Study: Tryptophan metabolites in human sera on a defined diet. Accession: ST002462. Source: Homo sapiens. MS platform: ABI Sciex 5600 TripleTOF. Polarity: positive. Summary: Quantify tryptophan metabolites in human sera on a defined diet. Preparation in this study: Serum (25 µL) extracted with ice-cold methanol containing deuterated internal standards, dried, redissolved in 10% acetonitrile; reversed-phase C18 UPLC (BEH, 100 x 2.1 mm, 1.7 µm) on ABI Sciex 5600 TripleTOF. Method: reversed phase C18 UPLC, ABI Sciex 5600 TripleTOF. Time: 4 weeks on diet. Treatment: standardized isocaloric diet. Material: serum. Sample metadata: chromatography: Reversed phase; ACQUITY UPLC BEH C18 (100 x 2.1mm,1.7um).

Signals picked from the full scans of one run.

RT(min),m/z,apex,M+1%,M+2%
13.92,423.399,3.3e2,-,-
13.92,343.173,2.4e2,-,-
13.92,362.292,2.4e2,-,-
13.92,345.319,2.3e2,-,-
13.92,339.386,2.1e2,-,-
13.95,204.160,7.9e2,-,-
13.95,282.311,6.1e2,-,-
13.95,498.918,4.4e2,-,-
13.95,313.311,3.0e2,-,-
13.95,357.270,2.9e2,-,-
13.95,220.206,1.7e2,-,-
13.95,193.144,9.5e1,-,-
13.99,307.299,4.6e2,-,-
13.99,335.259,4.1e2,-,-
13.99,261.250,3.9e2,-,-
13.99,409.805,3.7e2,-,-
13.99,485.419,2.8e2,-,-
13.99,398.812,2.6e2,-,-
13.99,440.341,2.6e2,-,-
13.99,307.259,2.3e2,-,-
13.99,203.187,2.0e2,-,-
13.99,492.404,2.0e2,-,-
13.99,379.329,1.8e2,-,-
13.99,477.454,1.5e2,-,-
13.99,243.239,1.4e2,-,-
13.99,359.337,1.2e2,-,-
14.03,67.033,8.8e2,-,-
14.03,281.281,8.5e2,-,-
14.03,285.314,7.4e2,-,-
14.03,249.214,7.4e2,-,-
14.03,327.292,6.8e2,-,-
14.03,371.234,6.7e2,-,-
14.03,479.885,6.2e2,-,-
14.03,52.021,4.6e2,-,-
14.03,55.045,4.1e2,-,-
14.03,251.228,3.8e2,-,-
14.03,459.366,3.8e2,-,-
14.03,477.407,3.3e2,-,-
14.03,476.904,3.1e2,-,-
14.03,155.122,2.9e2,-,-
14.03,351.829,2.2e2,-,-
14.03,456.671,2.2e2,-,-
14.03,171.119,2.0e2,-,-
14.03,220.136,1.4e2,-,-
14.03,139.125,1.3e2,-,-
14.03,123.110,1.3e2,-,-
14.03,130.062,1.2e2,-,-
14.03,125.107,1.1e2,-,-
14.07,419.367,7.7e2,-,-
14.07,226.242,6.5e2,-,-
14.07,457.868,4.9e2,-,-
14.07,411.390,4.1e2,-,-
14.07,253.245,3.8e2,-,-
14.07,457.421,2.8e2,-,-
14.07,357.318,2.6e2,-,-
14.07,355.329,1.9e2,-,-
14.07,467.379,1.8e2,-,-
14.07,365.309,1.6e2,-,-
14.11,104.116,5.5e2,-,-
14.11,436.336,4.6e2,-,-
14.11,270.239,3.5e2,-,-
14.11,489.047,2.4e2,-,-
14.11,483.383,2.2e2,-,-
14.11,490.705,2.1e2,-,-
14.11,199.190,2.1e2,-,-
14.11,432.868,1.7e2,-,-
14.11,247.219,1.4e2,-,-
14.15,459.306,3.3e2,-,-
14.22,276.265,7.0e2,-,-
14.22,280.689,6.9e2,-,-
14.22,269.241,6.6e2,-,-
14.22,163.091,3.6e2,-,-
14.22,429.389,2.3e2,-,-
14.22,363.328,1.6e2,-,-
14.26,461.348,6.7e2,-,-
14.26,467.421,6.3e2,-,-
14.26,399.313,5.0e2,-,-
14.26,421.846,4.8e2,67,-
14.26,451.437,4.2e2,-,-
14.26,385.354,4.1e2,-,-
14.26,429.382,3.4e2,-,-
14.26,497.913,3.3e2,-,-
14.26,491.394,2.9e2,-,-
14.26,405.385,2.7e2,-,-
14.26,395.374,2.0e2,-,-
14.26,347.336,1.4e2,-,-
14.30,402.310,8.9e2,-,-
14.30,381.398,8.1e2,27,-
14.30,350.273,7.7e2,-,-
14.30,471.402,7.0e2,-,-
14.30,214.204,5.4e2,-,-
14.30,409.418,4.8e2,-,-
14.30,469.382,4.2e2,-,-
14.30,476.020,2.6e2,-,-
14.30,236.192,2.5e2,-,-
14.30,405.422,2.4e2,-,-
14.30,436.398,2.3e2,-,-
14.30,446.666,2.3e2,-,-
14.30,461.679,2.3e2,-,-
14.30,367.344,2.1e2,-,-
